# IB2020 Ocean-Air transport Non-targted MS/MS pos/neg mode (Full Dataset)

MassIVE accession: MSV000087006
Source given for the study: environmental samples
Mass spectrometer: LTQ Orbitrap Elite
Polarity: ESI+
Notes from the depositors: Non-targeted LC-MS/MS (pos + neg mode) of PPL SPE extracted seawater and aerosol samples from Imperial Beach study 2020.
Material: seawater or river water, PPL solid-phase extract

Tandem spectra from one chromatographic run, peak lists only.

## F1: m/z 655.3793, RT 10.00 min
367.111 (7), 411.137 (5), 455.163 (45), 513.373 (14), 527.353 (36), 528.356 (4), 575.410 (91), 576.413 (16), 637.364 (10), 655.376 (100)

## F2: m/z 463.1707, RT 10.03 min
397.111 (10), 417.137 (21), 422.141 (10), 435.148 (100), 440.153 (70), 458.164 (58), 463.173 (19)

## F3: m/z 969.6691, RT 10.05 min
57.006 (1), 59.046 (1), 184.074 (1), 196.020 (1), 221.210 (1), 237.865 (1), 254.882 (1), 266.074 (1), 266.840 (1), 270.152 (1), 277.288 (1), 327.793 (1), 340.930 (1), 422.983 (1), 430.031 (1), 541.834 (1), 575.405 (2), 576.416 (3), 600.530 (1), 688.160 (1), 822.567 (1), 969.664 (100)

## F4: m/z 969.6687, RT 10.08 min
57.916 (1), 71.925 (1), 107.876 (1), 184.073 (2), 445.794 (1), 502.568 (1), 575.412 (3), 576.418 (3), 793.343 (1), 969.665 (100)

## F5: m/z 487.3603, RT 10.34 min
124.999 (1), 487.360 (100)

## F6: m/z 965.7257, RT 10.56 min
50.930 (1), 79.908 (1), 86.942 (1), 141.100 (1), 173.127 (1), 181.966 (1), 190.944 (1), 194.222 (1), 230.844 (1), 302.020 (1), 350.714 (1), 443.690 (1), 474.915 (1), 494.413 (1), 523.630 (1), 532.782 (1), 575.406 (1), 733.765 (1), 747.861 (1), 929.446 (1), 965.722 (100)

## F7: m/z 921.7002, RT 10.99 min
96.978 (1), 161.852 (1), 225.196 (1), 639.439 (1), 730.576 (1), 754.078 (1), 864.011 (1), 921.696 (100)

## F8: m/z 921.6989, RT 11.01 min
921.696 (100), 921.853 (4), 921.924 (3)

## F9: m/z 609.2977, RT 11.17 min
547.269 (5), 548.271 (11), 549.274 (100), 609.294 (87)

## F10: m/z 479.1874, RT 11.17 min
191.036 (18), 246.091 (19), 247.098 (9), 260.106 (49), 261.114 (29), 274.121 (59), 275.129 (22), 286.988 (7), 288.137 (15), 297.009 (7), 301.003 (7), 315.161 (10), 316.168 (24), 327.054 (7), 339.055 (9), 341.070 (9), 355.085 (8), 395.117 (10), 451.164 (46), 456.169 (29), 474.180 (100), 479.186 (23)

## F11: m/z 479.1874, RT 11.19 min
191.036 (16), 246.091 (20), 247.098 (10), 260.106 (47), 261.114 (31), 273.114 (8), 274.122 (55), 275.129 (22), 288.137 (14), 301.003 (8), 315.161 (10), 316.168 (24), 327.054 (9), 339.055 (11), 341.071 (11), 355.085 (8), 395.117 (12), 451.164 (51), 456.169 (26), 469.175 (7), 474.180 (100), 479.186 (24)

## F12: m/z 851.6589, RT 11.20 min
605.418 (1), 777.046 (1), 851.654 (100)
